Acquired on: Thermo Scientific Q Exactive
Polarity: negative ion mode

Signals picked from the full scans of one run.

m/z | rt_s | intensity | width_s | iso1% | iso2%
280.987 | 466 | 5.1e4 | 19 | - | -
317.058 | 466 | 5.1e4 | 17 | - | -
217.030 | 466 | 4.2e4 | 16 | - | -
173.093 | 466 | 4.1e4 | 10 | - | -
244.916 | 466 | 4.0e4 | 28 | - | -
171.832 | 468 | 1.6e5 | 23 | - | -
173.829 | 468 | 8.4e4 | 22 | - | -
122.061 | 468 | 7.0e4 | 15 | - | -
183.069 | 468 | 7.0e4 | 56 | - | -
87.045 | 469 | 2.9e5 | 118 | - | -
98.025 | 469 | 1.8e5 | 111 | - | -
85.999 | 469 | 1.6e5 | 104 | - | -
86.025 | 469 | 1.0e5 | 103 | - | -
182.057 | 469 | 1.0e5 | 26 | - | -
171.830 | 469 | 8.5e4 | 20 | - | -
156.018 | 469 | 8.5e4 | 29 | - | -
319.055 | 469 | 6.9e4 | 17 | - | -
231.062 | 469 | 5.9e4 | 13 | - | -
141.070 | 469 | 4.8e4 | 16 | - | -
190.038 | 469 | 4.8e4 | 26 | - | -
340.943 | 469 | 4.8e4 | 20 | - | -
208.845 | 469 | 4.5e4 | 39 | - | -
204.046 | 469 | 4.5e4 | 53 | - | -
123.946 | 469 | 4.5e4 | 31 | - | -
92.025 | 469 | 4.0e4 | 80 | - | -
221.139 | 469 | 3.9e4 | 26 | - | -
160.040 | 469 | 3.8e4 | 35 | - | -
261.067 | 471 | 1.8e5 | 26 | - | -
134.036 | 471 | 1.3e5 | 54 | - | -
156.001 | 471 | 1.3e5 | 108 | - | -
139.984 | 471 | 1.1e5 | 7 | - | -
252.978 | 471 | 1.1e5 | 37 | - | -
250.048 | 471 | 8.1e4 | 25 | - | -
165.019 | 471 | 7.5e4 | 80 | - | -
293.028 | 471 | 6.6e4 | 37 | - | -
252.045 | 471 | 5.9e4 | 22 | - | -
310.973 | 471 | 4.3e4 | 37 | - | -
154.880 | 471 | 4.1e4 | 36 | - | -
165.050 | 471 | 3.6e4 | 44 | - | -
156.005 | 472 | 6.8e4 | 110 | - | -
159.025 | 472 | 6.2e4 | 38 | - | -
115.076 | 473 | 2.6e5 | 267 | 9 | -
80.917 | 473 | 4.0e4 | 97 | - | -
136.991 | 475 | 8.3e4 | 94 | - | -
209.934 | 475 | 7.7e4 | 45 | - | -
96.977 | 475 | 6.3e4 | 74 | - | -
210.931 | 476 | 3.3e5 | 45 | - | -
156.998 | 476 | 9.4e4 | 104 | - | -
268.801 | 476 | 6.4e4 | 48 | - | -
245.053 | 476 | 6.0e4 | 41 | - | -
270.798 | 476 | 4.6e4 | 42 | - | -
253.032 | 478 | 5.2e4 | 38 | - | -
235.072 | 479 | 3.1e5 | 9 | 12 | -
250.981 | 479 | 2.9e5 | 41 | - | -
143.071 | 479 | 8.0e4 | 78 | - | -
311.104 | 479 | 6.9e4 | 15 | - | -
266.804 | 479 | 3.7e4 | 42 | - | -
411.107 | 481 | 2.5e5 | 7 | 14 | 30
435.152 | 481 | 2.2e5 | 7 | 22 | -
245.060 | 481 | 1.9e5 | 9 | - | -
375.131 | 481 | 1.9e5 | 7 | 16 | -
96.009 | 481 | 6.1e4 | 109 | - | -
255.088 | 482 | 2.2e5 | 7 | - | -
193.013 | 482 | 7.2e4 | 9 | - | -
193.910 | 482 | 4.9e4 | 96 | - | -
114.031 | 482 | 4.6e4 | 7 | - | -
438.126 | 482 | 4.5e4 | 7 | - | -
286.912 | 484 | 9.9e4 | 40 | - | -
288.909 | 484 | 4.3e4 | 37 | - | -
359.151 | 484 | 4.2e4 | 13 | - | -
128.900 | 485 | 4.7e4 | 72 | - | -
281.107 | 490 | 8.1e4 | 16 | - | -
152.035 | 490 | 7.5e4 | 82 | - | -
79.939 | 490 | 6.0e4 | 10 | - | -
218.053 | 490 | 4.0e4 | 22 | - | -
235.953 | 491 | 2.6e5 | 64 | - | -
278.000 | 491 | 1.1e5 | 67 | - | -
232.924 | 491 | 5.5e4 | 47 | - | -
187.087 | 491 | 4.0e4 | 6 | - | -
244.109 | 493 | 1.5e5 | 9 | - | -
140.963 | 493 | 6.0e4 | 40 | - | -
74.962 | 493 | 5.2e4 | 64 | - | -
199.058 | 493 | 3.7e4 | 28 | - | -
313.931 | 494 | 4.6e4 | 46 | - | -
366.239 | 494 | 4.0e4 | 10 | - | -
163.082 | 495 | 1.0e5 | 31 | - | -
176.983 | 495 | 5.4e4 | 63 | - | -
183.092 | 495 | 4.2e4 | 10 | - | -
177.905 | 500 | 4.1e4 | 69 | - | -
176.033 | 501 | 4.1e4 | 19 | - | -
172.088 | 501 | 4.0e4 | 53 | - | -
174.036 | 503 | 1.3e5 | 18 | - | -
106.041 | 509 | 3.1e5 | 77 | - | -
235.068 | 509 | 4.0e4 | 10 | - | -
259.113 | 512 | 1.4e5 | 15 | 14 | -
88.997 | 512 | 9.5e4 | 23 | - | -
226.801 | 512 | 6.1e4 | 63 | - | -
153.103 | 515 | 2.3e5 | 9 | - | -
176.002 | 515 | 1.9e5 | 13 | - | -
313.097 | 515 | 9.3e4 | 10 | - | -
89.051 | 515 | 8.2e4 | 12 | - | -
236.953 | 515 | 8.0e4 | 65 | - | -
229.072 | 515 | 5.4e4 | 9 | - | -
103.006 | 516 | 1.2e5 | 7 | - | -
336.135 | 518 | 1.2e5 | 13 | 19 | -
185.043 | 519 | 9.9e4 | 12 | - | -
71.013 | 519 | 7.1e4 | 110 | - | -
222.936 | 520 | 3.6e4 | 38 | - | -
121.944 | 522 | 1.9e5 | 90 | - | -
103.006 | 522 | 1.5e5 | 12 | - | -
89.051 | 522 | 9.3e4 | 20 | - | -
223.020 | 523 | 5.0e4 | 71 | - | -
156.965 | 523 | 4.4e4 | 48 | - | -
198.892 | 523 | 4.2e4 | 50 | - | -
249.051 | 525 | 1.2e5 | 10 | - | -
123.988 | 525 | 8.2e4 | 44 | - | -
206.046 | 525 | 5.7e4 | 10 | - | -
180.926 | 525 | 4.0e4 | 40 | - | -
132.982 | 526 | 5.4e4 | 44 | - | -
143.991 | 526 | 3.8e4 | 35 | - | -
128.035 | 528 | 2.3e5 | 14 | - | -
181.009 | 528 | 7.4e4 | 35 | - | -
84.045 | 528 | 5.3e4 | 12 | - | -
90.971 | 528 | 3.9e4 | 32 | - | -
176.981 | 528 | 3.6e4 | 44 | - | -
153.103 | 529 | 1.1e5 | 11 | - | -
150.948 | 529 | 5.2e4 | 54 | - | -
211.882 | 529 | 3.7e4 | 62 | - | -
141.070 | 531 | 7.6e4 | 39 | - | -
164.003 | 532 | 3.2e5 | 6 | - | -
109.040 | 532 | 2.5e5 | 45 | - | -
225.064 | 532 | 1.8e5 | 6 | - | -
307.067 | 532 | 5.3e4 | 8 | - | -
285.085 | 534 | 3.5e5 | 11 | 19 | -
143.107 | 534 | 3.4e5 | 100 | - | -
235.072 | 534 | 1.7e5 | 11 | - | -
204.079 | 534 | 1.6e5 | 11 | - | -
72.008 | 534 | 8.0e4 | 11 | - | -
283.023 | 534 | 7.4e4 | 10 | - | -
159.092 | 534 | 6.3e4 | 13 | - | -
112.015 | 534 | 6.2e4 | 91 | - | -
145.050 | 534 | 4.6e4 | 86 | - | -
266.078 | 534 | 3.8e4 | 8 | - | -
134.061 | 534 | 3.6e4 | 27 | - | -
186.103 | 535 | 3.6e5 | 107 | - | -
429.154 | 535 | 1.9e5 | 10 | 24 | -
142.066 | 535 | 1.8e5 | 11 | - | -
165.007 | 535 | 1.6e5 | 6 | - | -
129.092 | 535 | 1.6e5 | 203 | - | -
288.060 | 535 | 1.5e5 | 11 | - | -
407.172 | 535 | 1.4e5 | 8 | - | -
487.112 | 535 | 8.7e4 | 8 | - | -
150.002 | 535 | 7.7e4 | 88 | - | -
220.971 | 535 | 5.2e4 | 20 | - | -
425.123 | 535 | 5.0e4 | 8 | - | -
346.018 | 535 | 3.9e4 | 11 | - | -
168.030 | 535 | 3.7e4 | 37 | - | -
151.026 | 535 | 3.6e4 | 16 | - | -
119.050 | 536 | 3.1e5 | 7 | - | -
165.141 | 536 | 2.2e5 | 11 | - | -
239.059 | 536 | 1.6e5 | 13 | - | -
312.908 | 536 | 1.3e5 | 11 | - | -
318.999 | 536 | 1.3e5 | 11 | - | -
299.070 | 536 | 1.2e5 | 13 | - | -
248.054 | 536 | 1.2e5 | 23 | - | -
158.061 | 536 | 9.3e4 | 27 | - | -
147.101 | 536 | 8.9e4 | 11 | - | -
117.928 | 536 | 8.8e4 | 44 | - | -
221.104 | 536 | 7.7e4 | 107 | - | -
210.040 | 536 | 7.2e4 | 7 | - | -
398.123 | 536 | 6.6e4 | 15 | - | -
157.077 | 536 | 6.0e4 | 8 | - | -
241.056 | 536 | 5.2e4 | 8 | - | -
314.905 | 536 | 4.9e4 | 10 | - | -
327.086 | 536 | 4.8e4 | 14 | - | -
442.085 | 536 | 4.6e4 | 7 | - | -
157.024 | 536 | 4.5e4 | 13 | - | -
157.006 | 536 | 4.2e4 | 100 | - | -
148.970 | 536 | 4.2e4 | 26 | - | -
200.023 | 536 | 4.1e4 | 10 | - | -
160.935 | 536 | 4.1e4 | 8 | - | -
332.915 | 536 | 4.0e4 | 13 | - | -
247.990 | 536 | 3.9e4 | 20 | - | -
188.905 | 536 | 3.7e4 | 90 | - | -
368.161 | 538 | 3.6e5 | 11 | 25 | -
390.143 | 538 | 3.1e5 | 13 | 25 | -
202.991 | 538 | 1.6e5 | 13 | - | -
146.061 | 538 | 1.4e5 | 18 | - | -
334.152 | 538 | 9.5e4 | 13 | - | -
448.101 | 538 | 8.4e4 | 8 | - | -
85.029 | 538 | 7.3e4 | 110 | - | -
168.041 | 538 | 6.7e4 | 90 | - | -
348.139 | 538 | 6.6e4 | 10 | - | -
338.037 | 538 | 6.1e4 | 14 | - | -
450.085 | 538 | 5.5e4 | 8 | - | -
171.020 | 538 | 4.6e4 | 31 | - | -
159.066 | 538 | 4.3e4 | 8 | - | -
238.004 | 538 | 4.1e4 | 10 | - | -
316.890 | 538 | 4.0e4 | 10 | - | -
130.066 | 538 | 3.7e4 | 11 | - | -
